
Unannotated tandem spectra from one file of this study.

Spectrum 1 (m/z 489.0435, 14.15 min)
Mass         intensity
140.0306     1
141.0146     66
158.0412     100
306.0304     3
489.0439     9
